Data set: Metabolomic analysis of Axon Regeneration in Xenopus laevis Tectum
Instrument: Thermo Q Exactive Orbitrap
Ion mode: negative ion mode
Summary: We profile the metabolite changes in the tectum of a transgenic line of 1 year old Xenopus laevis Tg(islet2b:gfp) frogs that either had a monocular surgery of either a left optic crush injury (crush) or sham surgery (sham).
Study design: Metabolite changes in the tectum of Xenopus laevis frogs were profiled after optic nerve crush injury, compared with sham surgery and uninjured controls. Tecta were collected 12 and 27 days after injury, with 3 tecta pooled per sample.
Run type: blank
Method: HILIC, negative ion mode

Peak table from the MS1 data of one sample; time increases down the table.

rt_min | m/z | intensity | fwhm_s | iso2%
1.87 | 310.7337 | 1.1e4 | 13 | -
1.87 | 336.8595 | 8.0e3 | 17 | -
1.87 | 326.8305 | 5.0e3 | 15 | -
1.87 | 180.8130 | 4.5e3 | 36 | -
1.87 | 108.9346 | 4.0e3 | 38 | -
1.87 | 316.8016 | 3.7e3 | 21 | -
1.87 | 194.9240 | 2.9e3 | 36 | -
1.87 | 90.9936 | 2.8e3 | 11 | -
1.87 | 233.8274 | 2.6e3 | 15 | -
1.87 | 118.9298 | 2.6e3 | 36 | -
1.87 | 102.9009 | 1.9e3 | 24 | -
1.87 | 132.8742 | 1.7e3 | 17 | -
1.87 | 328.8276 | 1.7e3 | 11 | -
1.87 | 386.8420 | 1.6e3 | 20 | -
1.87 | 134.8702 | 1.6e3 | 20 | -
1.87 | 123.9103 | 1.5e3 | 33 | -
1.87 | 157.8624 | 1.2e3 | 11 | -
1.92 | 128.9587 | 2.2e4 | 7 | -
1.92 | 189.9312 | 1.8e4 | 17 | -
1.92 | 82.9529 | 1.8e4 | 14 | -
1.92 | 102.9558 | 1.5e4 | 9 | -
1.92 | 144.8940 | 1.1e4 | 38 | -
1.92 | 258.9163 | 7.9e3 | 28 | -
1.92 | 98.9057 | 7.8e3 | 27 | -
1.92 | 196.9467 | 7.7e3 | 13 | -
1.92 | 152.9247 | 5.7e3 | 11 | -
1.92 | 186.0015 | 5.3e3 | 28 | -
1.92 | 104.9528 | 4.8e3 | 30 | -
1.92 | 146.8911 | 4.4e3 | 39 | -
1.92 | 118.0136 | 4.3e3 | 15 | -
1.92 | 89.0233 | 3.6e3 | 11 | -
1.92 | 178.9038 | 3.6e3 | 17 | -
1.92 | 170.9436 | 3.4e3 | 38 | -
1.92 | 154.9229 | 2.7e3 | 42 | -
1.92 | 267.9534 | 2.6e3 | 18 | -
1.92 | 225.8972 | 2.6e3 | 19 | -
1.92 | 150.0024 | 1.1e3 | 9 | -
1.95 | 172.0832 | 2.0e4 | 11 | -
1.95 | 224.8035 | 1.5e4 | 18 | -
1.95 | 156.0560 | 1.4e4 | 14 | -
1.95 | 132.8699 | 7.9e3 | 38 | -
1.95 | 144.8928 | 7.3e3 | 40 | -
1.95 | 172.0939 | 6.1e3 | 21 | -
1.95 | 346.1871 | 5.0e3 | 11 | -
1.95 | 287.1517 | 3.9e3 | 14 | -
1.95 | 139.8961 | 3.5e3 | 36 | -
1.95 | 132.8716 | 2.8e3 | 23 | -
1.95 | 121.9121 | 2.8e3 | 42 | -
1.95 | 172.1103 | 2.6e3 | 17 | -
1.95 | 165.9023 | 2.5e3 | 38 | -
1.95 | 146.9075 | 2.3e3 | 18 | -
1.95 | 112.9966 | 2.1e3 | 16 | -
1.95 | 387.2309 | 1.8e3 | 40 | -
1.95 | 158.0716 | 1.4e3 | 15 | -
1.95 | 295.9859 | 1.4e3 | 20 | -
1.95 | 87.7187 | 1.3e3 | 25 | -
1.95 | 180.9231 | 1.2e3 | 23 | -
1.99 | 178.8798 | 1.7e4 | 12 | -
1.99 | 126.9349 | 6.7e3 | 56 | -
1.99 | 200.8714 | 3.1e3 | 6 | -
1.99 | 308.9983 | 1.0e3 | 21 | -
2.02 | 134.8936 | 3.3e3 | 37 | -
2.05 | 172.0912 | 1.8e4 | 12 | -
2.05 | 172.0272 | 3.2e3 | 12 | -
2.05 | 112.9525 | 2.6e3 | 10 | -
2.08 | 144.9225 | 4.9e3 | 26 | -
2.11 | 150.8886 | 3.9e3 | 26 | -
2.11 | 91.8757 | 1.1e3 | 11 | -
2.11 | 80.9748 | 6.7e2 | 7 | -
2.14 | 87.7166 | 1.1e3 | 11 | -
2.14 | 99.9246 | 8.7e2 | 9 | -
2.18 | 112.9906 | 1.2e3 | 9 | -
2.20 | 112.9826 | 1.5e4 | 20 | -
2.23 | 112.9823 | 1.3e4 | 20 | -
2.23 | 197.8022 | 1.0e4 | 7 | -
2.23 | 172.0809 | 8.5e3 | 9 | -
2.23 | 199.7994 | 4.2e3 | 8 | -
2.25 | 178.8149 | 2.3e4 | 13 | -
2.25 | 248.9607 | 2.3e4 | 13 | -
2.25 | 250.1118 | 2.2e4 | 9 | 35
2.25 | 206.0126 | 2.1e4 | 11 | -
2.25 | 166.8325 | 2.0e4 | 11 | -
2.25 | 260.1407 | 1.9e4 | 9 | -
2.25 | 300.0970 | 1.9e4 | 9 | -
2.25 | 222.0802 | 1.9e4 | 9 | 38
2.25 | 118.0036 | 1.9e4 | 11 | -
2.25 | 441.6816 | 1.7e4 | 9 | -
2.25 | 129.9749 | 1.6e4 | 11 | -
2.25 | 209.8335 | 1.6e4 | 11 | -
2.25 | 176.8168 | 1.5e4 | 13 | -
2.25 | 298.9433 | 1.5e4 | 11 | -
2.25 | 236.0960 | 1.5e4 | 11 | 31
2.25 | 220.8141 | 1.5e4 | 11 | -
2.25 | 439.6847 | 1.4e4 | 9 | -
2.25 | 314.1126 | 1.4e4 | 9 | -
2.25 | 232.1091 | 1.4e4 | 9 | -
2.25 | 180.8780 | 1.4e4 | 9 | -
2.25 | 218.8170 | 1.3e4 | 11 | -
2.25 | 191.8547 | 1.3e4 | 11 | -
2.25 | 512.3286 | 1.3e4 | 9 | -
2.25 | 418.0815 | 1.2e4 | 11 | -
2.25 | 231.0709 | 1.2e4 | 9 | -
2.25 | 246.1249 | 1.2e4 | 11 | -
2.25 | 259.8165 | 1.1e4 | 9 | -
2.25 | 177.8649 | 1.1e4 | 11 | -
2.25 | 316.9482 | 1.0e4 | 13 | -
2.25 | 144.8940 | 9.8e3 | 13 | -
2.25 | 121.0033 | 9.2e3 | 9 | -
2.25 | 185.8653 | 9.2e3 | 9 | -
2.25 | 443.6789 | 8.3e3 | 9 | -
2.25 | 209.0615 | 7.8e3 | 11 | -
2.25 | 277.1309 | 7.3e3 | 11 | -
2.25 | 423.2078 | 7.3e3 | 9 | -
2.25 | 437.6876 | 7.2e3 | 10 | -
2.25 | 264.9348 | 7.0e3 | 24 | -
2.25 | 162.9021 | 6.8e3 | 11 | -
2.25 | 287.0782 | 6.8e3 | 9 | -
2.25 | 321.1032 | 6.8e3 | 11 | -
2.25 | 318.0876 | 6.3e3 | 9 | -
2.25 | 346.2140 | 6.2e3 | 10 | -
2.25 | 119.9459 | 5.9e3 | 7 | -
2.25 | 219.0906 | 5.7e3 | 9 | -
2.25 | 264.1357 | 5.7e3 | 9 | -
2.25 | 131.0353 | 5.5e3 | 9 | -
2.25 | 368.0844 | 5.5e3 | 9 | -
2.25 | 287.1517 | 5.5e3 | 9 | -
2.25 | 238.8582 | 5.5e3 | 18 | -
2.25 | 263.1153 | 5.4e3 | 9 | -
2.25 | 146.9651 | 5.3e3 | 24 | -
2.25 | 433.2363 | 5.2e3 | 9 | -
2.25 | 332.9224 | 5.0e3 | 13 | -
2.25 | 243.7552 | 4.9e3 | 9 | -
2.25 | 241.7579 | 4.8e3 | 11 | -
2.25 | 595.3261 | 4.8e3 | 11 | -
2.25 | 126.9041 | 4.6e3 | 9 | -
2.25 | 308.1716 | 4.6e3 | 11 | -
2.25 | 384.9359 | 4.5e3 | 18 | -
2.25 | 210.8837 | 4.4e3 | 13 | -
2.25 | 117.0195 | 4.4e3 | 9 | -
2.25 | 118.9298 | 4.3e3 | 26 | -
2.25 | 353.2126 | 3.9e3 | 11 | -
2.25 | 135.0748 | 3.8e3 | 9 | -
2.25 | 222.8113 | 3.8e3 | 13 | -
2.25 | 161.8491 | 3.7e3 | 9 | -
2.25 | 144.0558 | 3.6e3 | 9 | -
2.25 | 171.8703 | 3.4e3 | 9 | -
2.25 | 419.2207 | 3.2e3 | 11 | -
2.25 | 240.8554 | 3.2e3 | 23 | -
2.25 | 203.8442 | 2.8e3 | 11 | -
2.25 | 279.0562 | 2.8e3 | 9 | -
2.25 | 156.8728 | 2.7e3 | 7 | -
2.25 | 432.0968 | 2.5e3 | 14 | -
2.25 | 183.8478 | 2.4e3 | 37 | -
2.25 | 215.8683 | 2.3e3 | 14 | -
2.25 | 116.0243 | 2.2e3 | 20 | -
2.25 | 219.8552 | 1.9e3 | 12 | -
2.25 | 211.0585 | 1.8e3 | 6 | -
2.25 | 108.9008 | 1.6e3 | 18 | -
2.30 | 132.8693 | 1.7e4 | 18 | -
2.30 | 134.8615 | 1.6e4 | 9 | -
2.30 | 196.9466 | 1.0e4 | 23 | -
2.30 | 102.9556 | 9.4e3 | 7 | -
2.30 | 214.8797 | 8.0e3 | 16 | -
2.30 | 144.8928 | 7.5e3 | 13 | -
2.30 | 105.0182 | 3.6e3 | 14 | -
2.30 | 311.9560 | 2.3e3 | 16 | -
2.30 | 88.9868 | 2.3e3 | 52 | -
2.30 | 312.1724 | 1.9e3 | 13 | -
2.30 | 87.7175 | 1.4e3 | 16 | -
2.38 | 132.8641 | 1.0e4 | 27 | -
2.38 | 112.9971 | 1.5e3 | 16 | -
2.38 | 87.7200 | 8.8e2 | 9 | -
2.41 | 150.8886 | 2.9e3 | 8 | -
2.41 | 179.9800 | 1.9e3 | 18 | -
2.41 | 182.0220 | 1.5e3 | 16 | -
2.47 | 235.9261 | 2.1e4 | 7 | -
2.47 | 132.8696 | 2.1e4 | 11 | -
2.47 | 246.8052 | 1.9e4 | 12 | -
2.47 | 129.9748 | 1.9e4 | 7 | -
2.47 | 186.0015 | 1.8e4 | 11 | -
2.47 | 231.9315 | 1.6e4 | 7 | -
2.47 | 126.8800 | 1.5e4 | 22 | -
2.47 | 258.9161 | 1.4e4 | 7 | -
2.47 | 310.7337 | 1.4e4 | 9 | -
2.47 | 188.9327 | 1.4e4 | 14 | -
2.47 | 127.8964 | 1.3e4 | 9 | -
2.47 | 179.9022 | 1.2e4 | 20 | -
2.47 | 326.8304 | 1.0e4 | 14 | -
2.47 | 229.7910 | 1.0e4 | 9 | -
2.47 | 232.7638 | 1.0e4 | 7 | -
2.47 | 230.7662 | 9.2e3 | 7 | -
2.47 | 152.9247 | 8.7e3 | 46 | -
2.47 | 316.7269 | 8.6e3 | 9 | -
2.47 | 248.8873 | 8.5e3 | 23 | -
2.47 | 267.7485 | 8.3e3 | 11 | -
2.47 | 128.8772 | 8.0e3 | 23 | -
2.47 | 234.7616 | 8.0e3 | 17 | -
2.47 | 159.8780 | 6.9e3 | 16 | -
2.47 | 513.3324 | 6.9e3 | 18 | -
2.47 | 207.9183 | 6.8e3 | 24 | -
